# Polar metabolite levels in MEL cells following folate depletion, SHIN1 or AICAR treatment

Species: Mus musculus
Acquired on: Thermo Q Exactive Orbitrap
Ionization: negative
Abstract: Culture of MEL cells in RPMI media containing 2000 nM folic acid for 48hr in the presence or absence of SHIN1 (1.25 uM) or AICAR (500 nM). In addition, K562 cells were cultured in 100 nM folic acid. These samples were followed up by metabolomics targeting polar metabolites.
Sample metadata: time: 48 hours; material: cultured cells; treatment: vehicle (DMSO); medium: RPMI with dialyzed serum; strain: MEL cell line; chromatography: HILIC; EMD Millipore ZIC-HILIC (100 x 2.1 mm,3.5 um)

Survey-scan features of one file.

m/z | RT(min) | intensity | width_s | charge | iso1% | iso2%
419.063 | 3.07 | 1.8e7 | 10 | 1 | 16 | 4
129.019 | 3.07 | 1.5e7 | 13 | 1 | 5 | 1
157.014 | 3.07 | 1.3e7 | 13 | 1 | 7 | 1
418.067 | 3.07 | 4.4e6 | 10 | - | - | -
173.009 | 3.07 | 2.5e6 | 14 | 1 | 7 | -
183.041 | 3.07 | 1.5e6 | 24 | 1 | 10 | -
85.029 | 3.07 | 1.2e6 | 9 | - | - | -
143.035 | 3.07 | 1.2e6 | 11 | 1 | 7 | -
231.031 | 3.07 | 1.2e6 | 11 | 1 | 7 | -
142.998 | 3.07 | 1.0e6 | 13 | 1 | 5 | -
115.003 | 3.10 | 1.8e6 | 21 | 1 | 4 | -
405.048 | 3.10 | 1.3e6 | 11 | 1 | 14 | -
121.029 | 3.12 | 7.5e6 | 16 | 1 | 7 | -
94.980 | 3.12 | 5.6e6 | 13 | - | - | -
174.040 | 3.15 | 9.1e6 | 21 | 1 | 7 | 2
285.025 | 3.17 | 2.0e6 | 17 | 1 | 11 | -
303.035 | 3.17 | 2.0e6 | 16 | 1 | 11 | 3
297.072 | 3.17 | 1.6e6 | 27 | 1 | 12 | -
130.998 | 3.19 | 1.2e6 | 7 | - | - | -
101.032 | 3.19 | 1.2e6 | 10 | - | - | -
158.009 | 3.22 | 6.0e6 | 20 | 1 | 6 | -
259.045 | 3.24 | 1.2e7 | 14 | 1 | 10 | 2
367.088 | 3.24 | 1.2e6 | 27 | - | - | -
215.019 | 3.26 | 1.3e6 | 17 | - | - | -
283.057 | 3.34 | 6.0e6 | 21 | 1 | 11 | -
186.017 | 3.34 | 2.1e6 | 17 | - | - | -
187.024 | 3.36 | 5.8e7 | 16 | 1 | 8 | 1
185.056 | 3.36 | 8.3e6 | 14 | 1 | 7 | -
117.019 | 3.36 | 7.7e6 | 6 | - | - | -
89.024 | 3.36 | 7.1e6 | 6 | - | - | -
111.008 | 3.36 | 5.2e6 | 17 | 1 | 5 | -
321.063 | 3.36 | 3.8e6 | 13 | 1 | 11 | 2
159.030 | 3.36 | 2.9e6 | 17 | 1 | 6 | -
130.998 | 3.36 | 2.4e6 | 14 | 1 | 4 | -
363.074 | 3.36 | 2.3e6 | 6 | 1 | 11 | -
172.958 | 3.36 | 1.3e6 | 6 | - | - | -
383.046 | 3.43 | 2.1e6 | 17 | 1 | 18 | 5
119.035 | 3.45 | 7.0e6 | 20 | 1 | 4 | 23
105.019 | 3.45 | 4.2e6 | 16 | - | - | -
72.993 | 3.45 | 1.2e6 | 20 | - | - | -
135.030 | 3.48 | 4.5e7 | 13 | 1 | 4 | 1
117.019 | 3.48 | 2.4e7 | 10 | 1 | 4 | 1
161.009 | 3.48 | 1.5e7 | 11 | 1 | 6 | 2
99.009 | 3.48 | 1.3e7 | 13 | 1 | 4 | -
191.019 | 3.48 | 1.0e7 | 23 | 1 | 7 | 2
71.014 | 3.48 | 5.2e6 | 11 | 1 | 3 | -
235.045 | 3.48 | 2.4e6 | 10 | 1 | 9 | -
307.084 | 3.48 | 1.6e6 | 16 | 1 | 17 | -
75.009 | 3.53 | 1.1e6 | 11 | - | - | -
202.035 | 3.53 | 1.0e6 | 16 | 1 | 12 | -
315.035 | 3.55 | 2.4e6 | 27 | 1 | 14 | -
127.003 | 3.55 | 1.3e6 | 17 | 1 | 10 | -
395.046 | 3.57 | 1.1e7 | 17 | 1 | 16 | 4
379.068 | 3.57 | 2.2e6 | 17 | 1 | 13 | 4
203.019 | 3.60 | 4.6e7 | 20 | - | - | -
188.020 | 3.60 | 8.9e6 | 26 | 1 | 7 | 1
153.067 | 3.60 | 4.1e6 | 16 | 1 | 8 | -
123.056 | 3.60 | 3.2e6 | 16 | 1 | 8 | -
212.020 | 3.60 | 3.0e6 | 17 | 1 | 10 | -
121.040 | 3.60 | 2.4e6 | 13 | 1 | 6 | -
429.052 | 3.60 | 1.9e6 | 20 | 1 | 14 | 6
155.994 | 3.60 | 1.6e6 | 24 | 1 | 6 | -
392.047 | 3.60 | 1.5e6 | 17 | 1 | 23 | -
154.014 | 3.60 | 1.4e6 | 14 | 1 | 8 | -
335.079 | 3.60 | 1.4e6 | 7 | 1 | 16 | -
145.014 | 3.62 | 9.9e6 | 41 | 1 | 5 | -
202.012 | 3.62 | 3.2e6 | 20 | - | - | -
316.067 | 3.67 | 7.0e6 | 34 | 1 | 13 | -
204.023 | 3.67 | 3.6e6 | 20 | 1 | 18 | -
115.003 | 3.67 | 1.5e6 | 10 | - | - | -
424.073 | 3.67 | 1.4e6 | 17 | 1 | 16 | -
269.030 | 3.67 | 1.0e6 | 23 | - | - | -
111.056 | 3.69 | 9.1e6 | 14 | 1 | 6 | -
334.077 | 3.74 | 3.1e6 | 34 | - | - | -
425.057 | 3.74 | 1.5e6 | 17 | 1 | 12 | 5
115.003 | 3.74 | 1.3e6 | 24 | - | - | -
94.980 | 3.76 | 6.0e6 | 41 | - | - | -
345.046 | 3.76 | 3.4e6 | 23 | 1 | 15 | 3
250.056 | 3.76 | 2.2e6 | 33 | 1 | 10 | -
129.019 | 3.83 | 4.7e6 | 14 | 1 | 5 | -
175.024 | 3.86 | 3.0e6 | 33 | 1 | 8 | -
215.067 | 3.91 | 1.4e7 | 16 | 1 | 9 | 1
185.009 | 3.91 | 9.3e6 | 21 | 1 | 8 | 1
103.003 | 3.98 | 6.5e6 | 13 | - | - | -
220.046 | 3.98 | 4.8e6 | 53 | 1 | 8 | -
144.030 | 3.98 | 3.0e6 | 33 | 1 | 6 | -
75.009 | 4.00 | 1.0e7 | 6 | - | - | -
75.009 | 4.03 | 1.8e7 | 7 | - | - | -
160.025 | 4.07 | 2.5e6 | 51 | 1 | 5 | -
75.009 | 4.10 | 2.9e7 | 4 | - | - | -
103.003 | 4.10 | 2.1e7 | 7 | - | - | -
75.009 | 4.15 | 5.2e7 | 6 | - | - | -
200.020 | 4.15 | 1.6e6 | 44 | - | - | -
245.030 | 4.19 | 1.2e6 | 26 | 1 | 11 | -
422.094 | 4.22 | 3.0e6 | 41 | - | - | -
346.078 | 4.22 | 2.1e6 | 37 | - | - | -
75.009 | 4.24 | 7.9e7 | 7 | - | - | -
117.019 | 4.24 | 2.9e6 | 10 | - | - | -
75.009 | 4.31 | 1.2e8 | 10 | 1 | 3 | -
203.019 | 4.31 | 1.7e7 | 6 | - | - | -
187.025 | 4.31 | 4.5e6 | 6 | 1 | 8 | -
156.030 | 4.31 | 4.3e6 | 43 | 1 | 7 | -
191.019 | 4.31 | 3.6e6 | 6 | 1 | 8 | 3
135.030 | 4.31 | 3.1e6 | 14 | - | - | -
188.020 | 4.31 | 2.7e6 | 6 | - | - | -
335.079 | 4.31 | 1.7e6 | 6 | - | - | -
391.069 | 4.31 | 1.6e6 | 7 | - | - | -
395.047 | 4.31 | 1.4e6 | 6 | - | - | -
277.020 | 4.31 | 1.4e6 | 28 | - | - | -
321.063 | 4.31 | 1.3e6 | 13 | 1 | 12 | -
119.035 | 4.31 | 1.3e6 | 7 | - | - | -
349.058 | 4.31 | 1.2e6 | 9 | - | - | -
103.003 | 4.34 | 7.7e7 | 11 | 1 | 4 | -
141.067 | 4.36 | 2.9e6 | 18 | 1 | 7 | -
72.993 | 4.36 | 1.7e6 | 10 | - | - | -
330.046 | 4.36 | 1.1e6 | 21 | 1 | 22 | -
75.009 | 4.38 | 1.3e8 | 4 | - | - | -
133.014 | 4.38 | 2.6e6 | 44 | - | - | -
130.998 | 4.45 | 4.4e6 | 24 | 1 | 5 | -
154.998 | 4.45 | 3.6e6 | 27 | 1 | 7 | -
219.014 | 4.48 | 3.6e6 | 20 | - | - | -
142.998 | 4.48 | 2.8e6 | 20 | - | - | -
75.009 | 4.50 | 1.5e8 | 6 | 1 | 3 | 1
89.024 | 4.50 | 1.6e7 | 11 | - | - | -
215.067 | 4.52 | 4.3e6 | 17 | 1 | 10 | -
75.009 | 4.55 | 1.6e8 | 14 | 1 | 3 | 1
103.003 | 4.55 | 1.1e8 | 17 | 1 | 3 | 1
135.030 | 4.55 | 3.2e6 | 14 | - | - | -
409.026 | 4.55 | 1.6e6 | 14 | 1 | 13 | -
94.980 | 4.62 | 2.7e6 | 6 | - | - | -
75.009 | 4.64 | 1.4e8 | 6 | - | - | -
72.993 | 4.64 | 1.4e7 | 10 | 1 | 2 | 2
89.024 | 4.67 | 6.6e7 | 9 | - | - | -
99.009 | 4.67 | 3.3e6 | 16 | 1 | 5 | -
379.015 | 4.69 | 1.4e7 | 13 | 1 | 14 | 3
133.014 | 4.69 | 1.4e7 | 16 | 1 | 4 | -
275.021 | 4.69 | 3.9e6 | 16 | 1 | 10 | 2
291.052 | 4.69 | 1.1e6 | 26 | 1 | 12 | -
189.004 | 4.71 | 2.9e7 | 16 | 1 | 7 | 2
363.037 | 4.71 | 2.5e7 | 18 | 1 | 12 | 3
161.009 | 4.71 | 8.8e6 | 18 | 1 | 6 | -
411.041 | 4.71 | 6.1e6 | 20 | 1 | 17 | 4
362.041 | 4.71 | 6.0e6 | 18 | - | - | -
115.003 | 4.71 | 3.1e6 | 9 | - | - | -
89.024 | 4.74 | 7.2e7 | 14 | 1 | 4 | 1
117.019 | 4.74 | 6.8e7 | 20 | 1 | 4 | 1
71.014 | 4.74 | 9.3e6 | 18 | 1 | 3 | -
135.030 | 4.74 | 6.8e6 | 24 | 1 | 5 | -
99.009 | 4.74 | 3.9e6 | 6 | 1 | 4 | -
129.019 | 4.74 | 3.7e6 | 17 | - | - | -
74.001 | 4.74 | 3.0e6 | 16 | - | - | -
186.040 | 4.74 | 2.5e6 | 18 | 1 | 8 | -
110.975 | 4.74 | 1.8e6 | 11 | - | - | -
105.019 | 4.74 | 1.6e6 | 24 | - | - | -
221.030 | 4.76 | 4.7e7 | 21 | 1 | 8 | 2
443.067 | 4.76 | 2.1e7 | 23 | 1 | 16 | 4
149.045 | 4.76 | 1.3e7 | 21 | 1 | 6 | -
190.035 | 4.76 | 2.3e6 | 29 | - | - | -
218.103 | 4.76 | 1.5e6 | 31 | 1 | 14 | -
115.003 | 4.78 | 3.6e6 | 7 | 1 | 5 | -
465.049 | 4.81 | 3.8e6 | 24 | 1 | 18 | -
142.014 | 4.81 | 2.0e6 | 11 | 1 | 6 | -
451.053 | 4.83 | 2.3e7 | 21 | 1 | 16 | 4
450.057 | 4.83 | 5.5e6 | 20 | - | - | -
115.003 | 4.86 | 2.8e6 | 9 | 1 | 6 | -
335.062 | 4.86 | 2.4e6 | 34 | 1 | 15 | 3
118.022 | 4.86 | 2.2e6 | 11 | - | - | -
565.085 | 4.88 | 3.8e6 | 24 | 1 | 23 | 8
250.056 | 4.88 | 2.4e6 | 36 | 1 | 10 | 3
173.009 | 4.88 | 2.1e6 | 31 | - | - | -
480.079 | 4.90 | 2.0e6 | 20 | 1 | 19 | 6
174.099 | 4.93 | 8.0e6 | 17 | - | - | -
94.980 | 4.93 | 5.9e6 | 47 | - | - | -
137.035 | 4.93 | 2.1e6 | 17 | 1 | 6 | -
391.032 | 4.93 | 1.5e6 | 19 | 1 | 16 | -
115.003 | 4.95 | 1.7e6 | 42 | - | - | -
133.014 | 5.02 | 4.5e6 | 33 | - | - | -
105.019 | 5.05 | 4.0e6 | 47 | 1 | 4 | -
261.042 | 5.21 | 2.5e6 | 23 | 1 | 9 | -
334.078 | 5.21 | 1.7e6 | 37 | 1 | 14 | -
146.046 | 5.21 | 1.4e6 | 62 | 1 | 6 | -
316.067 | 5.24 | 3.9e6 | 48 | - | - | -
128.035 | 5.31 | 1.9e6 | 119 | - | - | -
202.035 | 5.31 | 1.1e6 | 50 | 1 | 8 | -
89.024 | 5.43 | 1.0e7 | 13 | - | - | -
147.030 | 5.43 | 6.4e6 | 14 | 1 | 6 | -
171.077 | 5.43 | 5.4e6 | 16 | 1 | 7 | 1
289.037 | 5.43 | 1.8e6 | 14 | 1 | 10 | -
220.046 | 5.45 | 1.7e6 | 66 | - | - | -
319.047 | 5.45 | 1.3e6 | 16 | 1 | 11 | -
94.980 | 5.48 | 5.4e6 | 7 | - | - | -
127.051 | 5.48 | 2.6e6 | 16 | 1 | 5 | -
109.040 | 5.48 | 2.0e6 | 14 | 1 | 6 | -
130.087 | 5.53 | 1.1e7 | 11 | 1 | 7 | -
137.104 | 5.55 | 6.7e6 | 19 | - | - | -
89.024 | 5.77 | 1.3e7 | 33 | - | - | -
130.087 | 6.01 | 1.1e7 | 19 | - | - | -
89.024 | 6.03 | 1.2e7 | 4 | - | - | -
89.024 | 6.20 | 1.3e7 | 12 | - | - | -
392.047 | 6.22 | 2.9e6 | 30 | 1 | 14 | -
147.030 | 6.25 | 1.4e6 | 36 | 1 | 6 | -
177.040 | 6.25 | 1.2e6 | 52 | 1 | 8 | -
89.024 | 6.27 | 1.3e7 | 6 | - | - | -
129.019 | 6.27 | 7.3e6 | 35 | - | - | -
191.019 | 6.27 | 4.7e6 | 76 | 1 | 7 | 2
142.998 | 6.27 | 1.5e6 | 22 | 1 | 6 | -
190.035 | 6.27 | 1.3e6 | 32 | 1 | 8 | -
347.025 | 6.27 | 1.2e6 | 24 | 1 | 15 | -
200.020 | 6.30 | 4.6e6 | 56 | - | - | -
111.008 | 6.30 | 1.5e6 | 24 | 1 | 6 | -
233.030 | 6.30 | 1.5e6 | 58 | - | - | -
99.009 | 6.30 | 1.4e6 | 43 | - | - | -
254.015 | 6.39 | 4.3e6 | 67 | - | - | -
201.088 | 6.39 | 3.9e6 | 14 | 1 | 9 | 3
355.051 | 6.39 | 3.2e6 | 37 | 1 | 13 | 4
163.025 | 6.41 | 1.0e7 | 64 | 1 | 6 | 1
128.035 | 6.41 | 1.3e6 | 19 | - | - | -
89.024 | 6.44 | 1.4e7 | 13 | 1 | 3 | 1
187.042 | 6.56 | 5.5e6 | 37 | 1 | 6 | -
186.045 | 6.56 | 1.4e6 | 35 | 1 | 8 | 24
261.042 | 6.58 | 2.9e6 | 40 | 1 | 9 | 2
306.063 | 7.06 | 1.1e6 | 16 | - | - | -
201.025 | 7.21 | 1.0e6 | 19 | - | - | -
307.067 | 7.21 | 1.0e6 | 16 | - | - | -
128.035 | 7.25 | 2.3e7 | 11 | 1 | 6 | -
269.077 | 7.25 | 7.4e6 | 11 | 1 | 11 | -
114.056 | 7.25 | 3.0e6 | 7 | - | - | -
89.024 | 7.25 | 3.0e6 | 12 | - | - | -
75.008 | 7.25 | 2.3e6 | 9 | - | - | -
258.061 | 7.25 | 1.1e6 | 11 | - | - | -
154.998 | 7.29 | 4.6e7 | 11 | 1 | 7 | 1
159.030 | 7.29 | 1.9e7 | 9 | 1 | 6 | -
127.003 | 7.29 | 1.6e7 | 11 | 1 | 5 | -
375.057 | 7.29 | 1.1e7 | 7 | 1 | 17 | -
186.017 | 7.29 | 4.3e6 | 11 | - | - | -
173.009 | 7.29 | 4.1e6 | 23 | - | - | -
88.004 | 7.29 | 3.0e6 | 7 | - | - | -
187.016 | 7.29 | 2.8e6 | 9 | - | - | -
157.014 | 7.29 | 2.8e6 | 9 | - | - | -
187.018 | 7.29 | 2.6e6 | 9 | - | - | -
146.009 | 7.29 | 2.4e6 | 9 | - | - | -
122.085 | 7.29 | 2.0e6 | 16 | - | - | -
271.026 | 7.29 | 2.0e6 | 7 | - | - | -
124.988 | 7.29 | 1.9e6 | 11 | - | - | -
185.009 | 7.29 | 1.7e6 | 11 | - | - | -
118.014 | 7.29 | 1.6e6 | 11 | - | - | -
74.025 | 7.29 | 1.4e6 | 11 | - | - | -
207.051 | 7.29 | 1.4e6 | 11 | - | - | -
287.021 | 7.29 | 1.3e6 | 7 | - | - | -
98.001 | 7.29 | 1.3e6 | 11 | - | - | -
141.019 | 7.29 | 1.3e6 | 9 | - | - | -
250.056 | 7.29 | 1.1e6 | 9 | - | - | -
132.030 | 7.29 | 1.1e6 | 14 | - | - | -
173.026 | 7.29 | 1.0e6 | 9 | - | - | -
187.024 | 7.33 | 4.0e8 | 11 | 1 | 8 | 1
175.024 | 7.33 | 7.8e7 | 11 | 1 | 7 | 1
159.010 | 7.33 | 5.1e7 | 9 | 1 | 4 | 13
75.009 | 7.33 | 3.9e7 | 9 | 1 | 2 | 1
169.014 | 7.33 | 2.4e7 | 11 | 1 | 7 | 1
142.998 | 7.33 | 1.3e7 | 11 | 1 | 5 | 1
158.014 | 7.33 | 1.2e7 | 9 | 1 | 6 | 18
89.024 | 7.33 | 6.2e6 | 11 | 1 | 4 | -
260.021 | 7.33 | 5.2e6 | 9 | - | - | -
363.056 | 7.33 | 4.7e6 | 9 | - | - | -
111.008 | 7.33 | 3.7e6 | 9 | 1 | 5 | -
223.045 | 7.33 | 2.8e6 | 9 | - | - | -
203.019 | 7.33 | 2.5e6 | 11 | 1 | 7 | -
408.059 | 7.33 | 2.4e6 | 9 | - | - | -
147.030 | 7.33 | 2.2e6 | 14 | - | - | -
172.025 | 7.33 | 2.0e6 | 11 | - | - | -
143.035 | 7.33 | 1.8e6 | 9 | - | - | -
174.017 | 7.33 | 1.7e6 | 9 | - | - | -
259.025 | 7.33 | 1.7e6 | 9 | - | - | -
307.047 | 7.33 | 1.7e6 | 9 | - | - | -
364.051 | 7.33 | 1.4e6 | 9 | 1 | 17 | -
322.041 | 7.33 | 1.2e6 | 9 | - | - | -
189.003 | 7.33 | 1.1e6 | 9 | - | - | -
176.020 | 7.37 | 1.1e7 | 14 | 1 | 7 | 1
352.052 | 7.37 | 4.2e6 | 9 | - | - | -
304.067 | 7.37 | 3.1e6 | 11 | 1 | 10 | -
337.041 | 7.37 | 1.6e6 | 9 | - | - | -
104.035 | 7.40 | 1.3e7 | 11 | 1 | 3 | -
375.037 | 7.40 | 2.1e6 | 9 | - | - | -
353.046 | 7.40 | 1.2e6 | 9 | - | - | -
334.022 | 7.40 | 1.1e6 | 9 | - | - | -
115.003 | 7.44 | 4.5e7 | 9 | 1 | 5 | 1
114.056 | 7.44 | 1.9e7 | 14 | 1 | 5 | -
376.032 | 7.44 | 2.3e6 | 11 | - | - | -
130.998 | 7.44 | 2.2e6 | 14 | - | - | -
120.070 | 7.44 | 1.7e6 | 14 | - | - | -
349.022 | 7.44 | 1.6e6 | 9 | - | - | -
103.003 | 7.44 | 1.2e6 | 32 | - | - | -
283.057 | 7.44 | 1.1e6 | 14 | 1 | 11 | -
191.019 | 7.48 | 2.3e7 | 11 | 1 | 7 | 1
129.019 | 7.48 | 1.4e7 | 11 | 1 | 6 | 1
391.032 | 7.48 | 4.4e6 | 9 | 1 | 14 | -
105.019 | 7.48 | 3.6e6 | 9 | - | - | -
228.998 | 7.48 | 2.3e6 | 14 | 1 | 10 | -
383.046 | 7.48 | 1.6e6 | 9 | - | - | -
94.980 | 7.52 | 4.1e6 | 11 | - | - | -
205.035 | 7.52 | 3.1e6 | 11 | 1 | 8 | -
135.030 | 7.52 | 1.6e6 | 9 | - | - | -
145.014 | 7.56 | 4.2e6 | 21 | - | - | -
305.032 | 7.56 | 3.3e6 | 9 | 1 | 10 | -
245.077 | 7.56 | 2.3e6 | 16 | 1 | 9 | -
180.066 | 7.59 | 3.1e6 | 14 | 1 | 11 | -
174.040 | 7.59 | 1.8e6 | 16 | 1 | 9 | -
217.035 | 7.59 | 1.4e6 | 16 | - | - | -
94.980 | 7.63 | 4.8e6 | 11 | - | - | -
190.093 | 7.63 | 4.7e6 | 14 | - | - | -
261.061 | 7.63 | 1.8e6 | 16 | 1 | 11 | -
352.088 | 7.67 | 3.7e6 | 39 | 1 | 14 | -
105.019 | 7.71 | 6.2e8 | 14 | 1 | 3 | 1
219.031 | 7.71 | 1.4e8 | 18 | 1 | 7 | 2
218.035 | 7.71 | 3.6e7 | 18 | - | - | -
253.002 | 7.71 | 8.7e6 | 14 | 1 | 6 | 6
341.018 | 7.71 | 7.3e6 | 11 | 1 | 10 | 2
234.991 | 7.71 | 1.7e6 | 11 | - | - | -
206.030 | 7.75 | 6.4e6 | 23 | 1 | 7 | 2
105.023 | 7.75 | 4.1e6 | 9 | - | - | -
105.022 | 7.75 | 4.0e6 | 9 | - | - | -
105.024 | 7.75 | 1.7e6 | 11 | - | - | -
350.073 | 7.78 | 2.5e6 | 16 | 1 | 17 | -
87.020 | 7.86 | 4.7e6 | 7 | - | - | -
320.043 | 7.86 | 4.0e6 | 16 | 1 | 8 | -
347.042 | 7.86 | 1.5e6 | 11 | - | - | -
275.040 | 7.86 | 1.4e6 | 16 | - | - | -
319.046 | 7.86 | 1.1e6 | 21 | - | - | -
88.004 | 7.90 | 3.4e6 | 9 | - | - | -
233.030 | 7.90 | 3.1e6 | 14 | 1 | 11 | -
330.046 | 7.97 | 1.1e7 | 16 | 1 | 13 | 2
190.035 | 7.97 | 6.3e6 | 25 | 1 | 7 | 2
115.003 | 7.97 | 2.5e6 | 14 | - | - | -
130.014 | 8.01 | 5.6e6 | 23 | 1 | 5 | -
94.980 | 8.01 | 5.4e6 | 25 | - | - | -
249.042 | 8.05 | 7.3e6 | 21 | 1 | 9 | -
129.019 | 8.05 | 4.2e6 | 16 | - | - | -
88.004 | 8.09 | 1.3e7 | 11 | 1 | 2 | -
261.025 | 8.09 | 1.1e7 | 14 | 1 | 10 | 2
287.021 | 8.09 | 3.5e6 | 14 | 1 | 9 | -
124.988 | 8.09 | 2.7e6 | 9 | - | - | -
202.035 | 8.09 | 2.7e6 | 30 | 1 | 7 | -
248.045 | 8.09 | 1.7e6 | 21 | - | - | -
323.042 | 8.09 | 1.1e6 | 18 | 1 | 17 | -
317.032 | 8.13 | 2.5e7 | 11 | 1 | 11 | 2
115.003 | 8.13 | 3.2e6 | 16 | - | - | -
345.027 | 8.13 | 3.1e6 | 9 | 1 | 11 | -
403.555 | 8.13 | 1.9e6 | 14 | - | - | -
287.051 | 8.13 | 1.8e6 | 11 | 1 | 11 | -
351.002 | 8.13 | 1.6e6 | 11 | 1 | 10 | -
170.993 | 8.13 | 1.5e6 | 14 | - | - | -
173.000 | 8.13 | 1.5e6 | 16 | 1 | 16 | -
355.011 | 8.13 | 1.4e6 | 9 | - | - | -
133.014 | 8.13 | 1.3e6 | 27 | - | - | -
204.015 | 8.13 | 1.3e6 | 18 | - | - | -
405.048 | 8.13 | 1.3e6 | 14 | - | - | -
369.007 | 8.13 | 1.2e6 | 14 | - | - | -
204.999 | 8.13 | 1.2e6 | 14 | - | - | -
239.003 | 8.13 | 1.2e6 | 16 | - | - | -
173.009 | 8.16 | 2.8e8 | 18 | 1 | 7 | 1
142.998 | 8.16 | 1.8e7 | 18 | 1 | 6 | 1
154.998 | 8.16 | 1.0e7 | 16 | 1 | 6 | -
316.035 | 8.16 | 6.5e6 | 11 | - | - | -
128.983 | 8.16 | 2.7e6 | 18 | - | - | -
335.042 | 8.16 | 2.6e6 | 11 | 1 | 9 | 6
99.008 | 8.16 | 2.4e6 | 21 | 1 | 8 | -
116.983 | 8.16 | 2.1e6 | 18 | - | - | -
127.003 | 8.16 | 1.5e6 | 16 | - | - | -
277.037 | 8.16 | 1.2e6 | 23 | - | - | -
307.047 | 8.20 | 1.5e7 | 14 | 1 | 10 | -
306.051 | 8.20 | 3.7e6 | 14 | - | - | -
170.052 | 8.20 | 1.5e6 | 11 | - | - | -
201.051 | 8.28 | 1.2e7 | 14 | 1 | 10 | -
103.003 | 8.28 | 5.2e6 | 18 | - | - | -
309.063 | 8.28 | 2.1e6 | 14 | - | - | -
135.071 | 8.28 | 1.7e6 | 7 | - | - | -
157.011 | 8.28 | 1.2e6 | 9 | - | - | -
163.024 | 8.32 | 2.4e7 | 18 | - | - | -
135.023 | 8.32 | 1.2e7 | 7 | - | - | -
211.001 | 8.32 | 5.7e6 | 11 | - | - | -
279.052 | 8.35 | 4.5e8 | 23 | 1 | 8 | 2
278.056 | 8.35 | 1.1e8 | 23 | - | - | -
75.008 | 8.35 | 1.6e7 | 9 | - | - | -
165.040 | 8.35 | 1.3e7 | 16 | - | - | -
117.019 | 8.35 | 8.9e6 | 9 | - | - | -
391.000 | 8.35 | 2.3e6 | 18 | - | - | -
135.046 | 8.35 | 2.1e6 | 14 | - | - | -
135.024 | 8.39 | 2.2e7 | 7 | - | - | -
245.043 | 8.39 | 1.1e7 | 11 | - | - | -
135.071 | 8.39 | 6.0e6 | 9 | - | - | -
135.020 | 8.39 | 5.9e6 | 9 | - | - | -
135.019 | 8.39 | 4.3e6 | 9 | - | - | -
135.040 | 8.39 | 3.7e6 | 11 | - | - | -
314.026 | 8.39 | 3.3e6 | 14 | - | - | -
135.030 | 8.43 | 4.1e9 | 16 | 1 | 5 | 1
271.066 | 8.43 | 4.9e7 | 11 | 1 | 9 | 2
431.049 | 8.43 | 2.4e7 | 11 | 1 | 19 | -
75.009 | 8.43 | 2.3e7 | 9 | - | - | -
295.012 | 8.43 | 2.0e7 | 16 | 1 | 7 | -
293.048 | 8.43 | 1.1e7 | 16 | - | - | -
